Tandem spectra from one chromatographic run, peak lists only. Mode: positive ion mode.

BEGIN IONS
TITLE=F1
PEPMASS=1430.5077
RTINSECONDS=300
355.2592 3
373.2722 7
391.2833 6
392.2855 2
409.2923 3
817.5784 100
818.5827 51
819.5858 16
820.5875 3
1225.8650 5
1226.8702 4
1227.8767 2
END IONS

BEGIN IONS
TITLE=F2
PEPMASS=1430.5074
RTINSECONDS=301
355.2606 2
373.2708 9
391.2815 6
409.2938 3
817.5786 100
818.5808 59
819.5830 15
820.5875 4
1225.8596 4
1226.8606 4
1227.8718 2
END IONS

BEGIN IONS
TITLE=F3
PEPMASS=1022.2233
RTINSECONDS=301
355.2600 31
356.2618 11
373.2698 100
374.2739 30
391.2823 46
392.2849 15
409.2909 15
410.2946 3
817.5768 29
818.5770 15
819.5764 5
END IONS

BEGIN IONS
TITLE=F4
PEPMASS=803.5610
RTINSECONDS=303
159.1151 5
165.1283 3
197.1297 3
299.1954 3
323.2321 9
338.2613 3
341.2456 100
342.2477 19
343.2604 3
355.2601 23
356.2697 9
359.2582 41
360.2559 16
361.2707 4
373.2725 14
374.2729 6
377.2721 7
393.2282 4
END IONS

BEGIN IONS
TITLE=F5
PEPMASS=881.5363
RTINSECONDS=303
109.1018 3
219.1787 4
321.2525 4
337.2470 7
338.2576 3
339.2685 4
355.2613 51
356.2614 13
357.2761 100
358.2798 26
373.2729 86
374.2820 17
375.2861 12
391.2849 15
392.2887 4
455.2547 3
473.2488 5
703.3232 4
END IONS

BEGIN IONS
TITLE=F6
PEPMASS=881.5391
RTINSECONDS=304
159.1151 6
177.0528 12
188.1579 3
189.1668 3
219.1748 3
337.2476 9
338.2545 5
355.2637 91
356.2639 28
357.2764 58
358.2787 14
373.2722 100
374.2742 30
375.2828 15
391.2872 12
439.1799 5
455.2556 3
472.1420 3
END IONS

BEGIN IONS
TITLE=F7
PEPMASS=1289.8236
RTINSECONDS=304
293.2009 3
355.2656 12
356.2573 5
357.2833 3
358.2846 3
373.1997 4
373.2714 100
374.2781 19
375.2841 15
376.2819 3
391.2813 38
392.2798 6
431.2818 3
801.5887 3
817.5750 12
818.5893 6
881.5494 3
882.5303 3
END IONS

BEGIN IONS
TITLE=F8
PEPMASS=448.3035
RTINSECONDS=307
117.0687 4
119.0841 5
124.0744 14
132.0901 7
136.0636 5
140.1087 14
141.0755 4
141.1154 4
145.0631 4
151.0713 5
171.1118 6
173.1369 5
225.1579 4
239.1841 4
386.2668 5
405.2922 4
446.2638 6
448.3043 100
END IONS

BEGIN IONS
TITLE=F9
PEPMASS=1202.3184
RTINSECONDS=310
279.2312 100
280.2318 15
281.2407 5
319.2195 6
355.2686 6
373.2703 31
383.1803 14
389.2251 7
389.2650 6
391.2800 61
392.2846 26
769.4921 17
771.4972 5
792.4795 8
817.5791 57
818.5822 28
819.5842 7
840.5665 5
END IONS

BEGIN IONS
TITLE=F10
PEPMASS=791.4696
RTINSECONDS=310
104.9540 8
177.0561 11
263.1388 8
279.2331 17
280.2294 13
301.1743 11
301.2105 100
302.2150 33
319.2231 47
320.2210 17
329.2568 7
365.3168 7
374.2777 7
380.2326 7
383.3280 24
395.2904 11
405.1770 10
431.2683 11
END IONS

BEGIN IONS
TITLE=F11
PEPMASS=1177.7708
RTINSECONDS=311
279.2290 100
280.2348 17
355.2610 7
356.2590 2
373.2716 30
374.2775 4
391.2804 23
392.2829 6
817.5862 2
END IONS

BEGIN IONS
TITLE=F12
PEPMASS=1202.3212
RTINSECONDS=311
279.2299 100
280.2314 22
301.2169 9
319.2202 11
371.2644 8
373.2946 12
374.2734 17
383.1820 21
389.2676 11
391.2824 62
392.2804 12
395.3081 8
431.2646 13
769.4791 16
770.4932 16
791.4598 13
817.5732 54
818.5909 26
END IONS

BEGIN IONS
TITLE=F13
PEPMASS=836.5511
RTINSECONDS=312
355.2573 4
373.2707 9
374.2756 3
391.2813 10
426.3158 11
427.3197 4
429.2602 3
431.2734 100
432.2773 16
449.2817 2
END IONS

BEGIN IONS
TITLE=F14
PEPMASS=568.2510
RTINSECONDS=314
125.0908 7
131.0826 7
143.1125 7
195.1035 6
211.1557 8
222.0357 6
222.1102 7
273.1890 7
311.1568 7
345.1960 18
346.2125 7
366.1809 8
429.2153 100
430.2274 26
458.2225 7
471.3406 7
551.4041 7
566.3459 8
END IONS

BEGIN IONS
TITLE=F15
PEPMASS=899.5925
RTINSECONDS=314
127.1112 6
277.2119 7
373.2717 7
377.2740 7
379.2983 10
395.2862 8
396.2862 6
411.2701 7
428.2458 9
429.2235 8
431.2671 7
473.2939 41
474.2925 14
488.2991 7
489.3657 7
490.1420 10
491.3090 100
492.3138 34
END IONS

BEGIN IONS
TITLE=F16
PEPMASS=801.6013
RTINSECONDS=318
157.0933 2
263.1388 2
273.1815 3
290.2085 3
344.2601 5
345.2634 3
355.2668 2
361.2828 77
362.2853 12
379.2934 100
380.2987 20
405.3087 3
445.2967 3
END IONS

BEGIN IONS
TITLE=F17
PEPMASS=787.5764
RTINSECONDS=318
173.0927 3
201.1637 3
245.1885 3
279.2312 3
299.1995 2
301.1857 2
301.2127 6
344.2571 4
361.2833 69
362.2874 16
379.2933 100
380.2945 32
381.2995 3
END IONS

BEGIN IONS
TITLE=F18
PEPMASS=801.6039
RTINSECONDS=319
239.1295 4
249.1864 3
257.1856 4
277.2134 3
290.2151 4
313.1751 4
344.2628 10
355.2626 3
361.2838 69
362.2847 15
363.2885 7
373.2697 4
379.2947 100
380.2981 32
381.2971 7
395.2956 4
423.3228 3
442.2068 3
END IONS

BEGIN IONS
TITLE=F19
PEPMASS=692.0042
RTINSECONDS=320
114.1346 5
120.0816 6
130.0671 24
137.0571 5
147.1107 8
159.0817 7
173.1200 5
274.1178 6
313.0604 5
354.1422 6
361.2879 26
378.1569 5
379.1452 7
379.2911 100
380.2928 18
389.2622 5
398.2188 5
462.2649 15
END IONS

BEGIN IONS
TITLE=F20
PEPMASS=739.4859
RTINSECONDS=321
111.1149 4
144.0797 4
145.0274 5
197.0814 6
209.1545 4
210.0872 4
266.1449 4
273.1828 5
279.2318 8
320.1500 4
344.2584 18
348.1766 4
353.2276 4
361.2818 100
362.2829 20
379.2960 72
380.2930 23
396.2476 5
END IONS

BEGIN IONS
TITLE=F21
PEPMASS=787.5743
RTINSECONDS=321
137.0590 4
173.1352 4
177.0539 7
213.1738 4
277.2095 7
279.2293 8
282.1853 5
301.2125 27
331.2341 5
344.2574 5
345.1416 5
355.2568 5
361.2828 55
362.2870 18
379.2941 100
380.2955 34
381.3109 8
401.2741 4
END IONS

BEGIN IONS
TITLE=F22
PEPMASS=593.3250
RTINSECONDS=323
120.0789 9
137.0950 10
156.0742 9
177.0556 16
180.1004 100
181.1063 15
188.0650 14
205.1646 8
303.1668 23
333.1757 8
343.1604 22
344.1712 29
361.1337 9
361.2174 13
452.3104 11
468.2434 16
555.2561 8
593.3286 8
END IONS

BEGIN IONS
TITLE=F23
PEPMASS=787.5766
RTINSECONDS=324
137.0560 5
177.0567 6
255.1701 4
263.1432 5
279.2307 7
301.2128 20
319.2205 5
344.2634 6
345.2193 5
355.2686 9
361.2847 52
362.2918 17
379.2072 7
379.2947 100
380.2924 21
383.2090 5
383.2394 9
431.2722 6
END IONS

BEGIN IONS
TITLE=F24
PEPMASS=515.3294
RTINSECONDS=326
120.0789 7
149.0985 10
153.0984 8
156.0765 8
162.0567 11
163.1112 9
164.0675 9
175.0774 8
179.0944 10
183.1014 8
188.0716 10
195.0963 15
264.1552 7
295.2327 8
393.1259 100
497.2744 8
513.3098 9
515.3344 89
END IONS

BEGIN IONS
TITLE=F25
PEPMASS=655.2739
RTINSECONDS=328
86.0948 11
111.0683 7
130.0735 8
135.0318 7
145.0235 7
151.0834 8
170.1206 7
177.0541 17
180.0727 7
191.1042 7
193.0687 7
277.1838 8
292.1977 7
357.2899 7
462.2997 7
469.0074 7
576.3611 7
655.2751 100
END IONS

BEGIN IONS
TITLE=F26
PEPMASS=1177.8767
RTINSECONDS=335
357.2759 100
358.2780 35
359.2803 3
375.2849 20
376.2903 5
785.5875 4
END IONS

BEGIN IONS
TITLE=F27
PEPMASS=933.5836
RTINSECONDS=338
208.0555 5
263.1119 5
313.1523 25
314.1577 4
315.1680 12
316.1650 4
325.1483 19
326.1591 5
327.1723 4
381.3105 3
421.3108 4
615.3130 68
616.3127 25
617.3294 100
618.3286 40
619.2908 3
619.3431 21
620.3531 8
END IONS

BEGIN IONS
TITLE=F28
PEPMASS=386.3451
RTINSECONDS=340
105.0721 9
107.0838 15
109.0639 12
133.0995 9
135.1153 9
137.0881 9
147.1182 19
155.1417 6
156.0831 7
181.0980 7
227.1787 10
229.1089 12
267.2070 8
332.2904 14
350.3002 100
351.3045 42
367.3275 20
368.3265 8
END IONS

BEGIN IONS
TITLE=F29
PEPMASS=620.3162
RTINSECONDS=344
230.0402 36
231.0453 9
291.9338 8
292.9208 7
331.9513 11
333.9462 8
393.9699 19
413.9775 12
415.9680 14
455.9796 15
457.9844 10
475.9917 24
477.9881 49
479.0050 7
540.0045 100
541.0046 15
558.0112 24
620.3168 12
END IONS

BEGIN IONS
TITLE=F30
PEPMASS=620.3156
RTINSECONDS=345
230.0410 49
231.0438 11
248.9784 5
309.9515 5
331.9559 8
351.9687 8
393.9296 5
393.9771 14
413.9754 18
415.9695 10
455.9841 13
475.9955 17
477.9854 44
478.9772 7
540.0063 100
541.0113 10
558.0176 19
620.3201 20
END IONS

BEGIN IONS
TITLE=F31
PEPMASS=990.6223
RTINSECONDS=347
162.0559 4
190.0501 9
206.0461 2
208.0612 100
209.0658 15
210.0664 2
293.2449 2
355.2664 6
373.2766 12
374.2727 6
449.2546 2
579.1837 2
580.3265 4
596.3392 4
598.3364 8
599.3350 3
600.3430 2
620.3155 3
END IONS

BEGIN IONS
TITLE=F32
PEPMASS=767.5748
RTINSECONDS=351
95.0817 8
135.1198 6
137.1332 6
151.1503 9
177.0552 5
179.1399 9
196.1399 6
209.1523 7
211.1700 5
243.2061 7
261.2192 14
293.2489 100
294.2455 19
355.2598 17
357.2755 79
358.2788 11
373.2744 16
375.2855 6
END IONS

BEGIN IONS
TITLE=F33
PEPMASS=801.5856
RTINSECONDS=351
309.2521 3
337.2534 4
339.2621 3
355.2608 22
356.2657 8
357.2775 23
358.2798 7
373.2703 43
374.2735 11
375.2914 5
391.2821 58
392.2861 16
393.2847 3
408.3102 5
409.2509 4
413.2637 100
414.2675 10
415.2787 3
END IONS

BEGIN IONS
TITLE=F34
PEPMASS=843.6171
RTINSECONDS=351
109.0978 6
309.2509 10
339.2617 20
343.2708 6
355.2631 19
357.2777 100
358.2849 31
373.2693 13
375.2876 16
395.3006 8
397.3050 28
398.3127 9
413.2606 9
415.2059 6
415.3213 30
416.3232 8
507.2616 7
533.2728 7
END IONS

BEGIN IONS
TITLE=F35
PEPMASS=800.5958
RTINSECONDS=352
309.2555 7
337.2526 3
355.2595 23
356.2655 9
357.2764 12
373.2721 60
374.2749 16
375.2813 6
391.2162 2
391.2813 90
392.2849 25
393.2841 4
413.2638 100
414.2669 14
END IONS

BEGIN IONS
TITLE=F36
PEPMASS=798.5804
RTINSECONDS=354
187.1083 4
309.2594 8
310.2521 5
337.2586 6
345.2448 4
355.2582 29
356.2653 15
357.2770 7
373.2746 65
374.2753 26
391.2289 4
391.2831 100
392.2820 19
393.2802 4
405.2152 4
407.2425 14
408.3096 7
413.2620 19
END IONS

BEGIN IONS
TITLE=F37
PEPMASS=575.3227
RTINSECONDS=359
116.0683 10
132.1006 5
142.0301 5
147.1182 5
158.0933 5
162.0560 6
206.1040 6
241.9903 5
271.1792 100
272.1763 10
280.1753 5
299.1753 30
300.1746 7
319.1766 17
320.1877 13
327.1872 5
347.1686 6
413.2605 6
END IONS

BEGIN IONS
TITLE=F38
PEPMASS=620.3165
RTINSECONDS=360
177.0551 10
230.0405 100
231.0452 13
269.9314 3
331.9546 7
351.9546 4
393.9666 11
413.2645 23
413.9681 5
414.2650 5
415.2688 4
415.9697 6
455.9898 10
475.9926 7
477.9863 25
540.0035 49
558.0134 14
620.3163 58
END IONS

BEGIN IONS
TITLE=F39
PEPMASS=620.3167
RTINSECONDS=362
177.0515 8
230.0423 100
309.9514 5
351.9561 4
393.9677 15
413.2677 24
413.9798 6
414.2727 8
415.9718 8
455.9895 12
457.9955 6
475.9850 10
477.9885 29
539.9432 5
540.0036 48
540.9996 5
558.0123 16
620.3157 35
END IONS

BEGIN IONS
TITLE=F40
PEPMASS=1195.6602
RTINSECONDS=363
162.0557 3
190.0465 2
208.0594 100
209.0615 8
355.2601 11
356.2758 4
373.2645 2
562.3165 5
563.2964 2
580.3242 9
581.3276 4
598.3330 12
599.3334 6
620.3237 2
END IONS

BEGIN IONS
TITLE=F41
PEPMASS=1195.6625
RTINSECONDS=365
162.0533 6
190.0295 3
192.0632 4
208.0582 100
209.0678 6
355.2591 5
439.2424 4
468.3036 3
539.3379 3
562.3185 5
563.3256 5
580.3226 16
598.2687 4
598.3406 15
599.3383 12
620.3429 3
621.3278 4
1190.6958 3
END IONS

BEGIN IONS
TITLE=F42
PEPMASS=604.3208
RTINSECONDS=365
101.0613 7
108.9226 6
127.0423 6
130.0778 7
181.1269 7
190.0447 7
191.1754 6
203.1791 7
214.0478 100
215.0459 13
230.0365 18
230.1583 6
299.2599 7
357.2668 8
413.2619 12
601.3870 6
602.3741 6
604.3152 12
END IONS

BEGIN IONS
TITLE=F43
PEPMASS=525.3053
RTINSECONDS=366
109.1048 6
150.0627 11
151.0614 7
159.1127 4
173.1314 7
177.1189 5
184.0745 100
185.0770 16
214.0832 6
217.1587 5
229.1517 5
239.1826 5
243.1757 5
259.1644 5
269.1609 36
297.1541 5
339.2654 11
340.2671 7
END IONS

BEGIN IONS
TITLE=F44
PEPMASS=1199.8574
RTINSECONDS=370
357.2759 3
410.3222 4
415.2790 100
416.2823 28
417.2840 4
433.2898 10
434.2938 3
785.5858 3
786.5898 4
807.5678 87
808.5717 48
809.5728 12
810.5763 2
END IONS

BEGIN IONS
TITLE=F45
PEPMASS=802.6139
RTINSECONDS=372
339.2631 6
357.2756 100
358.2793 27
359.2839 3
375.2860 12
376.2867 4
393.2999 2
410.3232 16
411.3253 3
415.2785 25
433.2868 3
END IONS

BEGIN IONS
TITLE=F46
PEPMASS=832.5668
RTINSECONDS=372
155.0114 8
173.0204 3
216.0641 4
229.0460 8
268.2605 6
299.2040 4
299.2555 75
300.2599 14
339.2604 3
379.2178 11
422.2592 25
423.2705 4
438.3535 18
439.3633 4
440.2743 100
441.2719 24
442.2646 4
442.2845 5
END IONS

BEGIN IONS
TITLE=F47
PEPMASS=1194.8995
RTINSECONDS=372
357.2772 23
358.2816 6
375.2864 12
376.2922 2
410.3236 47
411.3271 12
415.2263 5
415.2793 100
416.2812 7
433.2903 12
608.4124 2
767.5784 2
785.5846 31
786.5886 18
787.5966 6
807.4745 2
807.5693 62
808.5688 7
END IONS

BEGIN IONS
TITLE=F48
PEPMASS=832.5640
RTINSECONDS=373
155.0117 2
173.0197 3
198.0458 2
216.0629 3
229.0432 4
268.2658 2
299.1854 3
299.2565 69
300.2606 13
357.2818 2
379.2208 4
422.2642 28
423.2666 6
438.3569 6
440.2750 100
441.2776 20
442.2560 2
442.2904 3
END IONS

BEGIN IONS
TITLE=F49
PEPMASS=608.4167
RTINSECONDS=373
138.0666 3
175.1469 4
189.1773 4
203.1827 3
216.1816 2
223.1635 3
321.2648 3
339.2665 8
340.2708 3
357.2793 100
358.2829 21
375.2887 3
411.2501 2
412.2823 3
431.2454 7
432.2376 5
449.2607 9
606.3481 4
END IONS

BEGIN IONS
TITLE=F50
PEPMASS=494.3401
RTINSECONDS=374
85.0301 22
95.0812 5
104.1064 31
123.0438 26
123.1044 4
124.0470 6
125.0045 8
135.1154 4
149.0943 5
184.0732 100
185.0754 13
191.1049 4
305.2510 6
333.2378 30
334.2371 5
335.2525 5
435.2798 11
494.3448 19
END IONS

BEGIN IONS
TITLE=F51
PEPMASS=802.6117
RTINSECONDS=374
243.2108 2
321.2568 2
339.2664 6
355.2606 7
357.2760 100
358.2785 29
359.2868 3
373.2689 9
375.2862 11
376.2893 3
408.3077 11
409.3112 5
410.3246 15
411.3228 2
413.2625 32
414.2713 4
415.2785 26
END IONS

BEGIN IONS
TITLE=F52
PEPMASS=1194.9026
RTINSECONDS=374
357.2787 27
358.2805 7
375.2883 17
376.2923 5
408.3107 11
410.3253 47
411.3293 15
413.2639 42
414.2683 6
415.2805 100
416.2860 7
433.2903 13
785.5887 35
786.5904 19
787.5925 4
805.5547 4
807.5701 67
808.5790 8
END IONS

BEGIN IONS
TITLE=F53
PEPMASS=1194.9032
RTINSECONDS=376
357.2781 19
358.2795 5
375.2898 16
376.2952 6
408.3090 17
410.3252 57
411.3259 10
413.2661 44
414.2722 5
415.2805 100
416.2797 6
433.2946 8
785.5902 27
786.5961 16
787.5949 4
805.5515 6
807.5695 78
808.5788 8
END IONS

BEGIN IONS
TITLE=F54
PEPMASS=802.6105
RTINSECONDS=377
116.0684 5
215.1800 7
339.2644 5
355.2640 23
356.2600 7
357.2784 84
358.2764 17
373.2733 15
374.2730 9
375.2851 11
376.2860 5
393.3107 5
408.2577 5
408.3105 22
410.3293 15
413.2675 100
414.2674 25
415.2792 27
END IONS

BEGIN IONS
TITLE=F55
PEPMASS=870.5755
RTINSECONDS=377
121.0979 10
149.0977 8
155.1434 6
262.0425 6
337.2737 100
338.2753 27
355.2532 8
357.2790 62
358.2865 11
375.2988 10
393.2636 20
459.3023 8
477.2433 10
478.2545 7
478.2943 23
479.2928 15
481.2870 9
481.3483 14
END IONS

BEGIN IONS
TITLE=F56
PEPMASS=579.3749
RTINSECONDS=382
128.0492 4
146.0592 100
147.0601 5
147.1165 4
159.1139 4
174.0540 47
175.0575 3
188.0708 9
192.0645 83
205.0964 10
213.1642 4
227.1398 4
227.1754 3
245.1505 7
273.1823 4
339.2662 4
355.2602 61
356.2693 6
END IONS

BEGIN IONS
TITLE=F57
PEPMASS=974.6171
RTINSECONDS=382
146.0601 4
174.0587 4
184.0719 9
192.0651 100
193.0635 6
214.0526 3
355.2666 11
356.2654 8
478.2885 3
564.3300 9
565.3278 5
579.3605 3
582.3383 8
583.3460 3
584.3509 3
604.3178 30
605.3417 9
606.3292 4
END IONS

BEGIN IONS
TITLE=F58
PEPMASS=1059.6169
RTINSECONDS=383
192.0630 15
291.2202 5
337.2740 15
338.2755 6
460.2819 7
461.2730 6
478.2881 100
479.2440 7
479.2950 39
480.2768 5
482.3331 4
520.3038 4
552.2995 4
563.3035 5
604.3255 14
620.2795 5
663.2401 5
1028.5686 4
END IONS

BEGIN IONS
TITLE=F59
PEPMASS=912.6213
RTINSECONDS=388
104.1063 16
105.1095 3
179.1032 2
184.0712 17
244.1394 4
279.2340 3
483.2412 9
484.2446 3
502.2932 2
503.2999 3
504.3300 3
520.2680 4
520.3378 100
521.2915 8
521.3408 25
522.3380 2
542.3187 29
543.3126 10
END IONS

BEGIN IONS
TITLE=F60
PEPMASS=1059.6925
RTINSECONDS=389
86.0976 4
104.1066 10
165.0872 3
184.0697 4
258.1062 3
267.1569 4
368.1818 3
483.2421 3
503.3230 4
520.2193 4
520.3380 100
521.2811 6
521.3408 36
522.3397 5
542.3198 30
543.3442 4
976.5869 4
999.9593 3
END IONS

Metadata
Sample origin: Mus musculus
Mass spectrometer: maXis
Preparation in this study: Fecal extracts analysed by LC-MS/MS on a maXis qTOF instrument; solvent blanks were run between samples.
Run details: time: before antibiotics; material: feces; method: maXis qTOF, LC-MS/MS; treatment: antibiotics (ampicillin, vancomycin, neomycin, metronidazole) and bile acid gavage
Study: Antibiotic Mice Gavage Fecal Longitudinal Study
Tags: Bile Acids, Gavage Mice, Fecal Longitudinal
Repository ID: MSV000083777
